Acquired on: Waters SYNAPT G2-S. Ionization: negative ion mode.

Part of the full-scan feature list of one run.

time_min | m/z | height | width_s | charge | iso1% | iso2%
8.10 | 492.278 | 3.2e3 | 8 | 1 | 29 | -
8.10 | 531.291 | 1.8e3 | 7 | - | - | -
8.10 | 583.288 | 1.3e3 | 6 | - | - | -
8.10 | 337.163 | 1.2e3 | 4 | - | - | -
8.10 | 652.403 | 8.4e2 | 6 | - | - | -
8.10 | 490.262 | 8.0e2 | 5 | - | - | -
8.10 | 299.141 | 6.7e2 | 13 | - | - | -
8.10 | 521.277 | 5.8e2 | 22 | - | - | -
8.12 | 315.181 | 1.7e3 | 4 | - | - | -
8.12 | 255.160 | 1.6e3 | 8 | - | - | -
8.12 | 403.152 | 1.4e3 | 6 | - | - | -
8.12 | 523.301 | 1.2e3 | 4 | - | - | -
8.12 | 241.144 | 1.2e3 | 4 | - | - | -
8.12 | 576.131 | 7.4e2 | 8 | - | - | -
8.12 | 197.155 | 6.7e2 | 5 | - | - | -
8.12 | 560.265 | 5.2e2 | 5 | - | - | -
8.12 | 309.131 | 5.2e2 | 7 | - | - | -
8.12 | 773.266 | 4.7e2 | 7 | - | - | -
8.12 | 535.287 | 4.5e2 | 18 | - | - | -
8.12 | 706.284 | 4.4e2 | 7 | - | - | -
8.14 | 566.286 | 1.2e3 | 24 | - | - | -
8.14 | 555.293 | 1.1e3 | 5 | 1 | 35 | -
8.14 | 332.636 | 8.9e2 | 17 | - | - | -
8.14 | 350.197 | 6.1e2 | 4 | - | - | -
8.14 | 375.182 | 4.8e2 | 11 | - | - | -
8.14 | 305.178 | 4.5e2 | 17 | - | - | -
8.14 | 387.218 | 4.3e2 | 16 | - | - | -
8.15 | 544.304 | 2.7e3 | 30 | - | - | -
8.15 | 482.293 | 2.2e3 | 6 | 1 | 37 | -
8.15 | 651.410 | 6.3e2 | 3 | - | - | -
8.15 | 342.872 | 5.3e2 | 16 | - | - | -
8.15 | 551.265 | 5.0e2 | 13 | - | - | -
8.17 | 459.271 | 2.9e3 | 3 | - | - | -
8.17 | 637.295 | 2.5e3 | 8 | - | - | -
8.17 | 527.261 | 1.6e3 | 7 | - | - | -
8.17 | 487.342 | 1.2e3 | 4 | - | - | -
8.17 | 705.281 | 1.1e3 | 7 | - | - | -
8.17 | 351.074 | 1.0e3 | 3 | - | - | -
8.17 | 333.131 | 9.7e2 | 7 | - | - | -
8.17 | 163.033 | 7.4e2 | 18 | - | - | -
8.17 | 641.236 | 6.4e2 | 8 | - | - | -
8.17 | 495.277 | 5.8e2 | 9 | - | - | -
8.17 | 555.332 | 5.5e2 | 7 | - | - | -
8.17 | 268.868 | 5.3e2 | 13 | - | - | -
8.17 | 324.119 | 5.2e2 | 38 | - | - | -
8.19 | 586.298 | 3.5e3 | 6 | 1 | 29 | -
8.19 | 609.224 | 2.3e3 | 4 | - | - | -
8.19 | 538.319 | 1.7e3 | 8 | 1 | 35 | -
8.19 | 613.334 | 1.4e3 | 5 | 1 | 38 | -
8.19 | 559.278 | 1.3e3 | 7 | 1 | 21 | 42
8.19 | 315.136 | 1.3e3 | 10 | - | - | -
8.19 | 515.286 | 1.0e3 | 12 | - | - | -
8.19 | 541.313 | 1.0e3 | 3 | - | - | -
8.19 | 225.150 | 8.6e2 | 6 | - | - | -
8.19 | 584.246 | 4.6e2 | 6 | - | - | -
8.20 | 541.237 | 3.7e3 | 5 | 1 | 31 | -
8.20 | 677.210 | 1.1e3 | 5 | - | - | -
8.20 | 515.280 | 7.6e2 | 8 | - | - | -
8.20 | 527.274 | 6.4e2 | 23 | - | - | -
8.20 | 535.220 | 6.1e2 | 3 | - | - | -
8.22 | 296.616 | 1.5e3 | 39 | 2 | 54 | -
8.22 | 599.272 | 6.3e2 | 4 | - | - | -
8.22 | 333.137 | 5.3e2 | 11 | - | - | -
8.22 | 437.265 | 4.8e2 | 37 | - | - | -
8.22 | 534.282 | 4.5e2 | 4 | - | - | -
8.24 | 277.142 | 3.8e3 | 4 | - | - | -
8.24 | 471.310 | 3.5e3 | 5 | - | - | -
8.24 | 338.122 | 3.1e3 | 5 | - | - | -
8.24 | 631.346 | 2.7e3 | 6 | - | - | -
8.24 | 365.158 | 1.9e3 | 5 | - | - | -
8.24 | 400.215 | 1.4e3 | 10 | - | - | -
8.24 | 485.289 | 1.0e3 | 5 | - | - | -
8.24 | 361.164 | 8.5e2 | 8 | - | - | -
8.24 | 539.297 | 6.5e2 | 14 | - | - | -
8.24 | 528.274 | 4.7e2 | 11 | - | - | -
8.24 | 263.087 | 4.1e2 | 5 | - | - | -
8.27 | 337.119 | 2.1e3 | 15 | - | - | -
8.27 | 489.174 | 9.6e2 | 6 | - | - | -
8.27 | 520.264 | 9.3e2 | 28 | - | - | -
8.27 | 545.263 | 6.4e2 | 7 | - | - | -
8.27 | 525.305 | 5.6e2 | 12 | - | - | -
8.27 | 351.181 | 5.6e2 | 9 | - | - | -
8.28 | 540.334 | 1.9e3 | 6 | 1 | 27 | -
8.30 | 494.292 | 3.2e3 | 6 | 1 | 21 | -
8.30 | 703.421 | 3.0e3 | 4 | - | - | -
8.30 | 683.251 | 2.9e3 | 5 | 1 | 44 | -
8.30 | 511.228 | 2.4e3 | 4 | 1 | 37 | -
8.30 | 495.261 | 2.4e3 | 4 | - | - | -
8.30 | 934.600 | 2.4e3 | 3 | - | - | -
8.30 | 478.286 | 2.3e3 | 4 | - | - | -
8.30 | 541.261 | 1.9e3 | 4 | - | - | -
8.30 | 619.208 | 1.9e3 | 5 | - | - | -
8.30 | 659.341 | 1.7e3 | 3 | 1 | 50 | -
8.30 | 1049.547 | 1.6e3 | 5 | - | - | -
8.30 | 609.247 | 1.2e3 | 4 | - | - | -
8.30 | 537.250 | 1.1e3 | 3 | 1 | 38 | 54
8.30 | 483.310 | 1.1e3 | 4 | - | - | -
8.30 | 453.286 | 9.2e2 | 3 | - | - | -
8.30 | 433.286 | 8.5e2 | 4 | - | - | -
8.30 | 573.203 | 8.1e2 | 4 | - | - | -
